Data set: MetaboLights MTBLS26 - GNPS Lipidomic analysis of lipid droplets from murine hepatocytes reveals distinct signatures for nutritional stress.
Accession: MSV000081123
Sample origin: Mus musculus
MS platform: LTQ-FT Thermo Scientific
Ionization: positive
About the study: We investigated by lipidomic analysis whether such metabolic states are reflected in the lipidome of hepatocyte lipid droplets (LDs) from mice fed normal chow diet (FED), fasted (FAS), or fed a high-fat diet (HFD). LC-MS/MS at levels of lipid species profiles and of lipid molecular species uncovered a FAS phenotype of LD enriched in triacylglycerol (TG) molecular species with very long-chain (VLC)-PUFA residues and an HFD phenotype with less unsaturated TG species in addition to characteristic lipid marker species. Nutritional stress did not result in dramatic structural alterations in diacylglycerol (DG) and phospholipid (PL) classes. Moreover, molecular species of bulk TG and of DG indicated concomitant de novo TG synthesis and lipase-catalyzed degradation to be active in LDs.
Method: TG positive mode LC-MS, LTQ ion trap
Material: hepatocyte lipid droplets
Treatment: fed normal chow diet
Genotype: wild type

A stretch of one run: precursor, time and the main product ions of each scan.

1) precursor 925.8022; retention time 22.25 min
575.496[11]
576.417[10]
577.456[15]
578.467[14]
579.457[11]
601.455[13]
602.460[12]
603.443[17]
625.466[18]
626.445[11]
627.478[17]
628.443[6]
651.488[15]
652.478[4]
669.421[4]
889.665[6]
907.648[100]
908.641[48]

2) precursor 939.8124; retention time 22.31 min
335.958[7]
519.259[12]
549.729[11]
551.472[22]
575.580[100]
577.592[9]
582.599[8]
593.859[6]
595.739[13]
599.453[25]
615.405[6]
618.689[7]
629.496[7]
630.612[29]
631.638[13]
893.654[58]
911.512[19]
921.857[36]

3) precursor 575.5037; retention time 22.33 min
134.990[15]
136.999[12]
147.089[13]
149.035[20]
160.994[20]
163.022[24]
175.036[24]
177.052[14]
189.053[14]
237.120[18]
239.042[30]
245.164[36]
263.129[79]
265.191[23]
313.235[47]
319.206[100]
339.211[14]
501.431[31]

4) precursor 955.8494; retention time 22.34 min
628.515[4]
629.563[2]
630.493[43]
632.534[2]
658.616[2]
660.529[11]
662.570[1]
826.645[1]
920.671[6]
937.924[6]
938.718[100]

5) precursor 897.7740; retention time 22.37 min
287.115[11]
313.216[5]
337.072[5]
339.413[4]
551.695[3]
575.462[75]
576.435[80]
577.507[6]
578.568[9]
598.566[6]
599.400[8]
600.430[11]
623.371[13]
624.403[21]
625.455[4]
862.676[6]
879.604[17]
880.584[100]

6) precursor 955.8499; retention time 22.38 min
628.553[4]
629.478[2]
630.494[43]
632.441[2]
658.630[2]
660.535[11]
826.711[1]
920.645[6]
937.741[2]
938.702[100]

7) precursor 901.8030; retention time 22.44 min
575.497[3]
577.477[5]
578.487[5]
579.460[4]
597.411[13]
599.433[6]
600.497[15]
601.489[32]
602.490[16]
603.449[20]
604.509[3]
621.424[7]
626.501[3]
627.485[4]
645.385[15]
865.627[7]
883.631[100]
884.795[7]

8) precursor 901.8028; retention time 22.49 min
575.455[4]
577.424[4]
578.496[6]
579.522[4]
597.453[15]
599.442[7]
600.503[15]
601.480[34]
602.475[21]
603.450[27]
604.518[6]
621.416[9]
626.486[3]
627.501[5]
645.365[17]
865.607[9]
883.658[100]
884.658[19]

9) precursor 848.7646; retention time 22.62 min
313.210[2]
547.445[5]
548.444[12]
549.430[39]
550.478[29]
551.487[27]
573.425[21]
574.504[59]
575.442[100]
576.459[45]
577.458[43]
601.468[3]
602.535[13]
603.520[11]
812.625[4]
813.692[6]
830.496[25]
831.503[45]

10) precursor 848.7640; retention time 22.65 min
547.459[8]
548.496[14]
549.472[50]
550.477[46]
551.429[32]
573.419[32]
574.473[79]
575.465[100]
576.489[56]
577.440[46]
578.422[5]
601.515[7]
602.503[21]
603.445[10]
812.704[8]
813.613[7]
830.613[46]
831.620[37]

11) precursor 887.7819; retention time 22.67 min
290.273[6]
465.273[6]
539.678[15]
575.503[16]
588.455[21]
589.593[23]
601.909[5]
602.453[40]
657.909[5]
841.763[15]
853.091[5]
870.498[100]
871.000[8]

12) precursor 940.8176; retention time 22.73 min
409.273[5]
575.688[8]
576.454[30]
577.400[10]
599.762[9]
600.501[48]
602.364[4]
612.591[14]
630.621[21]
631.460[23]
632.728[15]
660.779[12]
661.822[31]
686.143[10]
894.653[100]
897.323[9]
912.770[35]
923.066[44]

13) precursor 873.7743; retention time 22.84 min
261.159[2]
313.350[2]
317.208[1]
339.253[1]
551.415[1]
573.425[17]
574.483[2]
575.452[46]
576.453[4]
577.440[11]
599.470[49]
600.543[4]
601.485[15]
602.491[1]
837.607[9]
838.686[1]
855.615[100]
856.612[13]

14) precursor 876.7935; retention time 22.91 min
263.165[1]
313.196[2]
314.268[1]
339.290[1]
574.497[2]
575.515[34]
576.488[67]
577.488[28]
578.465[54]
579.460[3]
601.475[51]
602.459[100]
603.485[9]
604.493[8]
840.617[12]
841.742[1]
858.614[88]
859.638[8]

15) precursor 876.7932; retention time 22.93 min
313.316[3]
314.328[1]
339.329[1]
574.494[2]
575.496[34]
576.480[66]
577.481[33]
578.469[52]
579.599[5]
600.552[1]
601.483[45]
602.471[100]
603.459[12]
604.499[7]
840.625[11]
841.626[1]
858.613[83]
859.636[12]

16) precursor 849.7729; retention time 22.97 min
313.158[2]
314.224[1]
549.486[21]
550.498[45]
551.526[22]
552.436[26]
574.799[1]
575.494[56]
576.469[100]
577.446[17]
578.444[45]
603.371[3]
604.513[6]
831.575[2]
832.549[20]

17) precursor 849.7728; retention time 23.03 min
263.029[2]
264.087[1]
549.498[22]
550.509[38]
551.480[22]
552.392[24]
575.410[55]
576.455[100]
577.493[21]
578.448[35]
603.459[3]
604.306[5]
832.573[17]

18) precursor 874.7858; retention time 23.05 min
263.141[1]
313.194[3]
339.254[1]
573.464[3]
574.453[3]
575.469[69]
576.477[5]
577.443[56]
578.489[4]
599.440[3]
600.497[10]
601.462[100]
602.441[2]
603.455[9]
838.689[2]
839.571[8]
856.585[20]
857.633[50]

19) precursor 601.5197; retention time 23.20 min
148.984[19]
160.966[14]
163.017[19]
175.060[24]
177.133[15]
189.084[10]
245.101[28]
247.156[30]
263.151[61]
265.152[79]
301.193[14]
319.190[100]
321.188[14]
337.216[24]
339.253[47]
509.565[19]
527.450[46]
545.412[21]

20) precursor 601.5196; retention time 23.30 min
146.993[14]
149.034[25]
161.010[16]
162.993[20]
175.065[22]
177.107[16]
245.172[37]
247.217[17]
263.141[57]
265.170[92]
301.276[14]
319.192[100]
321.210[14]
337.302[24]
339.201[48]
509.390[18]
527.420[32]
545.447[27]

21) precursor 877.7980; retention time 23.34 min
575.669[5]
576.452[28]
577.477[65]
578.442[85]
579.478[43]
580.500[27]
595.559[2]
597.510[4]
601.353[6]
602.446[38]
603.490[87]
604.477[85]
605.507[6]
606.482[5]
621.306[6]
842.631[14]
859.977[3]
860.616[100]

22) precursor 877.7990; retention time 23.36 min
321.180[2]
575.505[11]
576.469[25]
577.457[63]
578.509[93]
579.501[39]
580.411[32]
597.435[3]
601.462[5]
602.464[42]
603.455[80]
604.502[92]
605.479[5]
606.539[3]
621.454[8]
842.564[19]
860.552[100]
861.218[3]

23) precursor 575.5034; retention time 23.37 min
134.970[14]
146.981[11]
148.966[19]
161.034[14]
163.020[22]
175.043[18]
177.067[16]
189.047[12]
237.167[22]
239.051[20]
245.133[33]
263.131[71]
265.160[25]
301.146[13]
313.210[44]
319.195[100]
339.231[17]
501.403[25]

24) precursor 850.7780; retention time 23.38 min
263.132[1]
313.332[2]
549.417[17]
550.432[36]
551.466[17]
552.469[31]
553.472[3]
575.494[50]
576.443[100]
577.457[28]
578.459[36]
579.462[4]
603.510[1]
604.494[5]
814.583[1]
832.510[19]
833.536[2]

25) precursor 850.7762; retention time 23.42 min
263.209[2]
313.209[1]
314.260[1]
549.481[21]
550.433[34]
551.516[20]
552.447[29]
553.421[4]
575.427[41]
576.426[100]
577.461[36]
578.469[37]
579.456[5]
603.523[2]
604.500[5]
832.513[16]
833.503[5]

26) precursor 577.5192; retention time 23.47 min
134.973[14]
136.998[8]
149.026[14]
151.014[9]
163.027[10]
165.017[9]
177.095[7]
239.041[33]
247.163[27]
263.153[12]
264.163[12]
265.184[100]
313.216[29]
314.242[9]
319.205[15]
320.220[22]
321.199[23]
503.412[14]

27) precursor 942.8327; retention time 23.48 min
265.091[2]
575.775[14]
576.495[29]
578.712[25]
601.505[19]
602.422[46]
631.636[2]
632.524[11]
663.091[2]
686.818[3]
874.046[4]
896.422[100]
913.856[5]
914.773[4]

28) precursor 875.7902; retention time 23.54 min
263.158[1]
313.216[2]
339.246[1]
575.426[63]
576.403[4]
577.450[52]
578.499[3]
601.449[100]
602.491[6]
603.510[8]
839.607[7]
857.610[46]
858.708[5]

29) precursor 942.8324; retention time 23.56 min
320.139[11]
375.178[13]
575.505[9]
576.425[18]
577.418[25]
578.500[38]
601.592[11]
602.607[41]
604.451[13]
634.241[13]
686.735[14]
896.591[100]
914.711[16]

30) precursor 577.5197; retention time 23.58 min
134.996[12]
136.986[7]
149.026[13]
151.026[10]
162.990[9]
164.981[8]
177.027[6]
239.003[29]
247.187[31]
263.127[9]
264.181[11]
265.186[100]
313.204[27]
319.184[13]
320.222[17]
321.233[18]
502.501[7]
503.425[11]

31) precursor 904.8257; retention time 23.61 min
330.316[14]
532.400[13]
546.501[10]
577.508[12]
578.541[25]
602.355[30]
603.572[33]
604.631[100]
605.574[84]
607.860[13]
621.500[11]
623.461[26]
624.695[17]
631.565[63]
632.551[18]
647.498[12]
648.752[61]
887.641[19]

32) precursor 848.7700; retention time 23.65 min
313.310[2]
549.414[31]
550.060[2]
551.444[28]
575.427[100]
576.035[2]
577.439[28]
603.294[3]
831.520[6]

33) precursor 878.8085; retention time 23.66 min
575.364[2]
576.367[11]
577.491[42]
578.497[100]
579.481[99]
580.526[14]
581.633[7]
597.375[3]
598.409[2]
602.682[3]
603.449[28]
604.537[66]
605.496[61]
606.477[2]
622.522[3]
843.938[2]
860.623[5]
861.503[59]

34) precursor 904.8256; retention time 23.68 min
353.273[2]
576.211[11]
599.764[3]
601.543[9]
602.608[25]
603.580[25]
604.526[100]
605.427[51]
606.951[11]
607.545[2]
624.536[8]
630.684[17]
631.803[9]
645.051[6]
647.592[3]
648.414[3]
887.493[33]
888.073[14]

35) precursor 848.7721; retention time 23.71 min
319.163[3]
549.426[29]
551.444[44]
575.392[100]
577.350[39]
592.588[2]
603.631[2]
830.797[3]
831.550[11]

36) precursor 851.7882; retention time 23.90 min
549.408[3]
550.421[1]
551.437[41]
552.438[27]
553.504[1]
576.936[11]
577.468[100]
578.442[77]
579.557[2]
580.557[2]
833.516[5]
834.469[7]

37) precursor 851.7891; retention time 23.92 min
549.405[2]
550.393[3]
551.472[43]
552.445[35]
577.410[100]
578.460[94]
579.470[2]
580.506[2]
833.573[3]
834.530[6]

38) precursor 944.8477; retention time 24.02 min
342.401[3]
564.450[4]
576.492[11]
577.557[47]
578.486[75]
589.545[1]
603.502[30]
604.447[69]
633.406[13]
634.590[8]
662.493[15]
674.860[5]
688.727[1]
898.557[100]
900.182[1]
916.488[23]

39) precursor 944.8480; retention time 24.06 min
576.638[10]
577.548[57]
578.519[73]
580.591[3]
603.543[28]
604.422[48]
634.484[17]
660.503[3]
661.874[7]
662.547[15]
687.687[4]
688.570[13]
849.603[3]
886.416[4]
887.895[6]
898.550[100]
916.244[10]
916.776[15]

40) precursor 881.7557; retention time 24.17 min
577.484[26]
578.493[7]
579.479[14]
580.533[16]
581.503[10]
597.405[8]
598.400[2]
599.444[100]
601.466[2]
603.497[17]
604.454[4]
605.440[6]
606.511[9]
607.460[7]
624.427[2]
625.436[83]
627.508[2]
863.532[4]

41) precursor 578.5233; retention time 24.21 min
135.006[12]
137.006[6]
149.011[14]
151.015[8]
163.044[7]
165.034[8]
221.080[5]
239.046[32]
240.065[8]
247.183[27]
248.307[9]
265.176[100]
266.175[30]
313.211[19]
314.249[7]
321.212[16]
503.453[11]
504.372[6]

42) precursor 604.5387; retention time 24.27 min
149.002[10]
150.987[5]
163.032[8]
165.020[5]
177.063[4]
191.089[4]
247.181[29]
248.226[7]
263.129[4]
265.191[100]
266.206[28]
319.262[4]
321.198[18]
322.199[6]
339.229[20]
340.215[9]
529.403[11]
530.468[8]

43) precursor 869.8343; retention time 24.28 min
293.091[2]
528.589[6]
533.858[3]
564.678[6]
581.817[9]
582.469[100]
584.554[37]
613.273[2]
629.710[20]
801.949[6]
851.498[3]
852.354[11]

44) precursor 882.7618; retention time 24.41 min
265.177[2]
575.448[2]
577.447[23]
578.468[8]
579.628[1]
580.490[1]
597.478[7]
598.518[3]
599.455[100]
600.445[35]
601.411[3]
603.477[15]
604.498[6]
625.443[75]
626.435[26]

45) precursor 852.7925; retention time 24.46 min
550.439[2]
551.501[19]
552.414[34]
553.457[6]
577.494[46]
578.459[100]
579.423[21]
580.484[1]
834.420[7]
835.330[3]

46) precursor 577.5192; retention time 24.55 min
134.996[10]
137.007[5]
149.001[10]
150.975[10]
152.980[2]
163.023[8]
165.023[8]
177.025[3]
191.109[2]
221.025[3]
239.044[26]
247.135[27]
265.179[100]
297.196[4]
303.278[3]
313.182[25]
321.253[16]
503.444[12]

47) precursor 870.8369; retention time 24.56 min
473.091[1]
489.000[1]
581.933[5]
582.640[41]
583.586[100]
584.684[7]
585.608[20]
588.401[17]
599.676[5]
600.441[13]
613.727[1]
614.640[24]
786.679[4]
821.276[4]
853.719[14]

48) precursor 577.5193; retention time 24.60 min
134.991[11]
137.080[6]
149.021[11]
150.984[8]
153.004[2]
163.014[7]
165.033[7]
177.093[2]
191.181[2]
221.192[4]
239.046[29]
247.133[28]
265.189[100]
297.227[4]
303.145[2]
313.189[23]
321.194[15]
503.506[13]

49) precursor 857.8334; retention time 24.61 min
527.352[5]
542.555[100]
543.332[2]
552.694[6]
556.593[20]
572.546[7]
573.636[13]
574.520[25]
575.503[6]
577.502[6]
578.938[5]
579.562[14]
584.437[71]
599.645[17]
600.425[28]
601.508[61]
641.000[10]
729.763[2]

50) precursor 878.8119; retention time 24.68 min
575.428[3]
576.511[6]
577.492[56]
578.468[100]
579.479[16]
580.516[6]
603.428[25]
604.438[71]
605.479[11]
606.509[1]
842.676[1]
860.555[22]
861.594[3]

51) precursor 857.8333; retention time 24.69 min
542.451[100]
543.035[3]
552.373[5]
556.584[15]
573.570[7]
574.481[1]
578.783[8]
579.535[10]
584.630[87]
599.684[1]
600.467[5]
601.565[32]
640.608[17]
713.496[1]
801.197[4]
839.286[5]

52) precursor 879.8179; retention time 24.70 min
549.425[4]
551.482[3]
576.511[3]
577.450[78]
578.472[46]
579.482[86]
580.528[7]
581.584[3]
597.383[2]
603.494[6]
604.502[28]
605.508[100]
606.526[6]
607.486[3]
623.410[2]
861.499[23]
862.126[1]
862.645[1]

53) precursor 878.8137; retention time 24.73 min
549.433[2]
551.412[3]
575.497[3]
576.563[9]
577.401[73]
578.488[100]
579.508[37]
580.516[5]
603.469[26]
604.528[61]
605.517[39]
606.479[4]
607.549[2]
842.401[1]
860.549[20]
861.477[12]

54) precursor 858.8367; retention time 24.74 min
542.007[3]
542.526[71]
543.490[100]
556.476[12]
557.532[16]
573.546[1]
584.552[60]
585.566[94]
601.499[3]
602.532[1]
640.652[8]
641.513[20]

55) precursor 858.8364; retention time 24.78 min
312.271[1]
542.533[71]
543.478[100]
556.481[12]
557.466[17]
584.529[47]
585.499[95]
601.337[3]
602.507[1]
640.545[11]
641.612[20]
840.095[2]

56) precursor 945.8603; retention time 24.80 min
577.473[40]
579.540[12]
601.536[69]
602.546[21]
603.465[19]
605.525[61]
617.596[15]
629.586[17]
630.721[17]
631.678[11]
645.564[47]
646.606[15]
647.632[42]
657.421[16]
671.555[13]
899.774[40]
927.716[100]
928.760[57]

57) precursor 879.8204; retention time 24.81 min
549.468[7]
550.563[3]
551.486[6]
552.448[3]
577.484[85]
578.475[58]
579.484[69]
580.529[36]
597.657[3]
599.548[2]
604.539[8]
605.504[100]
606.505[56]
607.542[4]
608.549[2]
623.460[4]
861.671[13]
862.581[17]

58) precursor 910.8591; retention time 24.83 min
577.495[11]
597.448[47]
598.490[22]
599.483[52]
600.502[24]
603.514[8]
605.553[17]
606.634[11]
625.517[45]
626.536[25]
627.467[77]
628.496[42]
629.518[20]
630.475[10]
631.513[17]
632.568[9]
653.452[100]
654.457[52]

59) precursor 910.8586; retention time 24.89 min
577.475[14]
578.627[7]
597.414[44]
598.459[20]
599.448[55]
600.453[23]
605.525[19]
606.538[8]
625.444[47]
626.476[24]
627.462[87]
628.456[38]
629.495[21]
630.477[8]
631.518[24]
632.514[11]
653.479[100]
654.460[53]

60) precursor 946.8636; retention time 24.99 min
561.857[7]
577.431[34]
578.453[44]
579.542[41]
602.711[26]
603.761[14]
605.601[36]
606.599[25]
633.497[8]
646.638[38]
647.603[31]
648.678[11]
649.695[12]
675.832[8]
886.835[26]
900.597[100]
928.810[10]
929.804[48]
